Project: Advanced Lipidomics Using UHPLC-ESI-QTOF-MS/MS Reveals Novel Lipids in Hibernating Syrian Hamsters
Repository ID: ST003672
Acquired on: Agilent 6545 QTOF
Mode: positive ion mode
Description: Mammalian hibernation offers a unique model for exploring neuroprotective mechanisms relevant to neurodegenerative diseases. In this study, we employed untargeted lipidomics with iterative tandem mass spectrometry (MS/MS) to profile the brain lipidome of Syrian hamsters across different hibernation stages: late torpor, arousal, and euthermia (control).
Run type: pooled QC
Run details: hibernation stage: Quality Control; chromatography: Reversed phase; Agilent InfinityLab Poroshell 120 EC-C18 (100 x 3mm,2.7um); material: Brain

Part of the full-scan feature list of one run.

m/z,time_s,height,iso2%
882.567,106,2.2e3,29
515.276,106,9.7e2,-
613.404,106,8.2e2,-
416.337,107,1.9e3,-
398.322,108,6.3e3,-
468.309,108,3.5e3,-
258.278,108,1.4e3,-
392.280,108,1.1e3,-
362.268,108,8.7e2,-
561.364,108,7.6e2,-
194.118,109,7.7e3,-
148.097,109,7.6e3,-
178.123,109,1.6e3,-
596.355,109,1.6e3,-
258.181,109,9.6e2,-
524.277,109,9.5e2,-
400.292,109,9.1e2,-
121.051,110,8.0e3,-
518.324,110,8.5e2,-
385.304,110,8.4e2,-
412.340,110,8.3e2,-
428.383,111,1.2e3,-
610.371,112,2.8e3,-
403.233,112,2.8e3,-
722.506,112,1.1e3,-
329.160,112,8.6e2,-
288.290,113,6.9e3,-
164.930,113,3.1e3,-
452.276,114,1.8e3,-
280.263,114,1.5e3,-
688.345,114,7.9e2,-
298.274,115,3.3e3,-
419.301,115,2.4e3,-
477.354,115,1.4e3,-
678.478,115,1.3e3,-
472.343,116,3.5e3,-
254.139,117,1.2e3,-
186.912,118,2.2e3,-
554.310,118,2.0e3,-
516.306,118,1.9e3,-
634.452,118,1.6e3,-
552.377,118,8.3e2,-
344.280,119,1.4e3,-
527.434,119,8.3e2,-
390.322,120,3.2e3,-
442.338,120,2.4e3,-
462.341,120,9.2e2,-
315.264,121,5.0e3,-
373.295,121,2.9e3,-
590.426,121,2.1e3,-
414.336,121,2.1e3,-
411.321,121,8.9e2,-
636.387,121,7.8e2,-
555.292,122,2.2e3,-
452.277,123,7.7e3,-
548.274,123,6.9e3,-
570.256,123,2.6e3,-
572.298,123,1.5e3,-
474.259,123,1.2e3,-
488.350,123,8.1e2,-
385.273,123,8.1e2,-
520.339,124,4.8e3,-
546.400,124,2.8e3,-
445.318,124,1.2e3,-
425.347,124,1.1e3,-
208.133,124,9.4e2,-
501.382,124,8.2e2,-
133.086,124,7.7e2,-
341.263,125,2.8e3,-
498.282,125,2.5e3,-
398.233,125,1.4e3,-
456.285,125,1.4e3,-
391.780,125,1.1e3,-
590.321,126,6.0e3,7
626.392,126,2.8e3,-
392.280,126,1.2e3,-
652.414,126,8.6e2,-
672.324,126,8.0e2,-
524.276,127,5.7e3,-
546.257,127,3.0e3,-
361.273,127,1.2e3,-
594.340,127,1.1e3,-
390.267,127,8.4e2,-
580.324,127,8.4e2,-
433.328,128,3.3e3,-
279.093,128,1.1e3,-
407.302,129,7.3e3,-
332.964,129,1.5e3,-
478.293,129,1.4e3,-
375.275,129,1.1e3,-
648.322,130,9.3e2,-
612.245,130,9.3e2,-
316.285,130,7.6e2,-
458.347,131,3.1e3,-
652.259,131,2.6e3,-
482.324,131,2.6e3,-
409.320,131,2.4e3,-
564.246,131,2.3e3,-
395.304,131,2.2e3,-
1051.577,131,2.2e3,-
429.288,131,2.2e3,-
443.304,131,2.0e3,-
584.346,131,2.0e3,-
758.205,131,1.9e3,-
690.215,131,1.8e3,-
457.321,131,1.7e3,-
668.232,131,1.5e3,-
1073.559,131,1.4e3,-
712.195,131,1.2e3,-
586.229,131,1.2e3,-
396.320,131,1.1e3,-
508.282,131,1.1e3,-
592.239,131,1.1e3,-
1117.523,131,1.0e3,-
400.351,131,9.5e2,-
732.546,131,9.1e2,-
678.255,131,8.3e2,-
370.295,131,8.2e2,-
449.324,132,4.6e3,-
398.312,132,4.1e3,-
391.271,132,2.3e3,-
626.330,132,1.3e3,-
581.308,132,1.3e3,-
318.300,132,1.3e3,-
499.356,132,1.1e3,-
426.368,132,1.1e3,-
413.252,132,1.0e3,-
250.144,133,1.4e3,-
666.431,133,8.6e2,-
341.279,134,8.8e3,-
542.322,134,1.8e3,-
578.392,134,1.5e3,-
688.519,134,1.3e3,-
590.244,134,1.1e3,-
455.348,134,1.0e3,-
284.331,135,5.5e3,-
628.259,135,2.3e3,-
560.346,135,2.2e3,-
414.321,135,2.1e3,-
568.257,135,1.8e3,-
1003.577,135,1.8e3,-
734.204,135,1.7e3,-
423.336,135,1.6e3,-
540.247,135,1.6e3,-
1047.544,135,1.4e3,-
644.233,135,1.3e3,-
588.244,135,1.1e3,-
538.313,135,7.9e2,-
252.159,135,7.7e2,-
666.215,136,1.9e3,-
562.231,136,1.1e3,-
484.282,136,9.2e2,-
385.303,136,7.6e2,-
272.258,137,8.7e2,-
574.313,138,2.4e3,-
478.293,139,7.6e3,-
496.420,139,1.9e3,-
500.275,139,1.3e3,-
373.233,139,1.0e3,-
455.299,140,2.6e3,-
493.292,140,2.4e3,-
600.469,140,2.0e3,-
401.291,140,2.0e3,-
511.303,140,1.5e3,-
352.296,140,1.4e3,-
475.281,140,1.2e3,-
450.358,140,9.3e2,-
533.285,140,8.5e2,-
459.344,141,6.2e3,10
333.243,141,3.8e3,-
391.296,141,2.7e3,-
570.355,141,1.5e3,-
301.218,141,8.0e2,-
508.339,142,3.2e3,-
397.228,142,1.1e3,-
923.012,143,7.3e3,-
407.256,143,4.5e3,-
556.441,143,2.9e3,-
435.288,143,2.1e3,-
377.235,143,1.5e3,-
475.339,144,7.4e3,-
417.286,144,6.5e3,-
439.268,144,2.6e3,-
483.319,144,2.2e3,-
500.379,144,1.9e3,-
437.350,144,9.3e2,-
415.318,144,8.4e2,-
324.228,144,8.0e2,-
554.392,145,7.1e3,-
373.212,145,6.3e3,-
346.274,145,5.3e3,-
455.215,145,3.0e3,-
723.432,145,2.4e3,-
413.204,145,2.4e3,-
309.223,145,2.2e3,-
459.378,145,2.2e3,-
442.337,145,2.1e3,-
395.305,145,2.1e3,-
409.319,145,1.9e3,48
600.324,145,1.7e3,-
493.170,145,1.6e3,-
561.159,145,1.5e3,-
367.197,145,1.4e3,-
423.336,145,1.4e3,-
479.175,145,1.3e3,-
351.229,145,1.3e3,-
457.188,145,1.3e3,-
499.177,145,1.2e3,-
515.150,145,1.1e3,-
578.346,145,1.0e3,-
449.197,145,8.9e2,-
285.225,146,8.7e3,-
417.310,146,4.4e3,-
512.414,146,3.9e3,-
528.308,146,2.5e3,-
267.210,146,1.9e3,-
495.207,146,9.8e2,-
161.096,146,7.7e2,-
393.310,147,3.2e3,-
358.243,147,2.2e3,-
315.231,147,9.5e2,-
117.070,147,8.1e2,-
466.292,148,7.7e2,-
498.804,149,4.7e3,-
996.599,149,1.7e3,-
329.280,150,3.8e3,-
298.274,151,5.5e3,-
546.355,151,4.8e3,-
476.275,151,3.2e3,-
399.357,151,1.8e3,-
498.256,151,1.5e3,-
356.327,151,1.4e3,-
313.273,151,1.2e3,-
352.296,151,1.1e3,-
206.916,151,9.4e2,-
282.279,152,6.9e3,-
381.240,152,5.1e3,-
376.284,152,2.2e3,-
357.240,153,8.2e3,-
433.273,153,2.9e3,-
342.336,153,2.7e3,-
580.361,153,1.6e3,-
373.233,153,1.6e3,-
251.199,153,1.4e3,-
451.282,153,1.3e3,-
343.259,153,1.0e3,-
358.272,153,9.7e2,-
334.274,153,9.0e2,-
473.265,153,8.8e2,-
570.355,154,5.9e3,-
424.363,154,3.6e3,-
393.311,154,3.2e3,-
267.210,154,2.5e3,-
509.335,154,2.0e3,-
286.228,154,1.9e3,-
591.403,154,9.4e2,-
431.214,155,3.4e3,-
336.325,155,2.9e3,-
594.376,155,2.6e3,-
389.204,155,1.7e3,-
675.433,155,1.5e3,-
433.188,155,1.2e3,-
543.343,155,8.4e2,-
455.175,155,8.3e2,-
349.211,156,6.4e3,-
395.305,156,3.5e3,12
409.320,156,3.3e3,-
443.305,156,2.9e3,-
423.337,156,2.8e3,-
322.273,156,2.7e3,-
560.310,156,2.4e3,-
429.290,156,2.2e3,-
299.271,156,1.2e3,-
437.353,156,1.2e3,-
845.546,156,1.0e3,-
576.281,156,9.9e2,-
686.263,156,9.5e2,-
343.195,156,9.2e2,-
471.207,156,7.6e2,-
534.296,157,7.5e3,14
504.309,157,4.6e3,-
478.329,157,2.4e3,-
638.279,157,2.2e3,-
626.324,157,1.7e3,-
603.299,157,1.3e3,-
526.292,157,1.3e3,-
363.310,157,1.2e3,-
622.306,157,1.2e3,-
706.269,157,1.1e3,-
381.340,157,7.8e2,-
624.388,158,1.6e3,-
459.380,158,1.2e3,-
478.292,158,9.4e2,-
550.290,159,2.7e3,-
343.262,159,1.5e3,-
572.272,159,1.2e3,-
325.235,160,7.3e3,-
303.232,160,2.6e3,-
572.371,160,1.7e3,-
476.373,160,1.7e3,-
361.284,160,8.7e2,-
302.305,161,6.9e3,-
316.321,161,3.3e3,-
638.402,161,2.1e3,-
671.537,161,2.0e3,-
341.208,161,1.6e3,-
303.251,161,1.5e3,-
513.360,161,1.2e3,-
336.310,161,8.5e2,-
502.290,162,7.4e3,-
352.321,162,5.4e3,-
368.352,162,4.3e3,-
524.272,162,3.3e3,-
436.282,162,2.3e3,-
339.289,162,2.0e3,-
580.259,162,1.9e3,-
546.354,162,1.8e3,-
686.205,162,1.6e3,-
313.274,162,1.0e3,-
319.284,162,1.0e3,-
520.238,162,9.3e2,-
606.267,162,8.4e2,-
540.245,162,8.3e2,-
430.342,163,5.3e3,-
317.247,163,4.9e3,-
372.289,163,3.1e3,-
526.313,163,1.9e3,-
589.327,163,1.5e3,-
425.367,163,1.2e3,-
319.263,163,1.1e3,-
618.215,163,1.1e3,-
374.303,163,8.1e2,-
596.233,163,7.6e2,-
355.295,164,8.7e3,-
378.311,164,4.2e3,-
327.232,166,4.2e3,-
552.306,166,2.1e3,-
389.256,166,1.6e3,-
344.259,166,1.2e3,-
275.257,166,1.1e3,-
574.288,166,1.0e3,-
626.339,167,5.8e3,-
583.377,167,5.7e3,-
560.311,167,2.5e3,-
652.335,167,1.5e3,-
664.295,167,1.2e3,-
467.324,167,1.2e3,-
409.271,167,1.1e3,-
566.320,167,1.1e3,-
586.325,167,1.1e3,-
648.320,167,9.8e2,-
1165.746,167,8.1e2,-
470.384,167,8.0e2,-
629.315,167,7.6e2,-
582.340,168,3.7e3,-
504.308,168,3.2e3,-
382.342,168,3.0e3,-
370.272,168,2.7e3,-
596.355,168,2.7e3,-
365.287,168,1.1e3,-
435.267,168,1.0e3,-
732.286,168,1.0e3,-
324.289,169,4.3e3,-
333.242,169,3.3e3,-
391.294,169,8.2e2,-
189.163,169,8.0e2,-
301.219,169,7.7e2,-
499.411,170,1.2e3,-
286.310,170,9.0e2,-
325.286,171,2.9e3,-
610.335,171,1.3e3,-
646.408,171,9.7e2,-
414.358,171,8.1e2,-
343.296,172,6.3e3,-
606.275,172,3.3e3,-
623.316,172,2.8e3,-
383.338,172,2.7e3,-
357.242,172,2.3e3,-
959.609,172,2.2e3,-
462.296,172,2.1e3,-
538.362,172,2.1e3,-
415.294,172,1.9e3,-
712.219,172,1.8e3,-
546.254,172,1.4e3,-
645.298,172,1.4e3,-
601.334,172,1.2e3,-
644.230,172,1.1e3,-
463.314,172,1.1e3,-
518.262,172,1.1e3,-
540.245,172,9.9e2,-
358.245,172,9.3e2,-
339.290,172,8.9e2,-
609.249,172,8.4e2,-
157.140,172,8.2e2,-
622.250,173,1.2e3,-
566.260,173,1.1e3,-
632.269,173,8.2e2,-
341.262,174,2.5e3,-
508.304,174,9.5e2,-
552.306,175,7.9e3,-
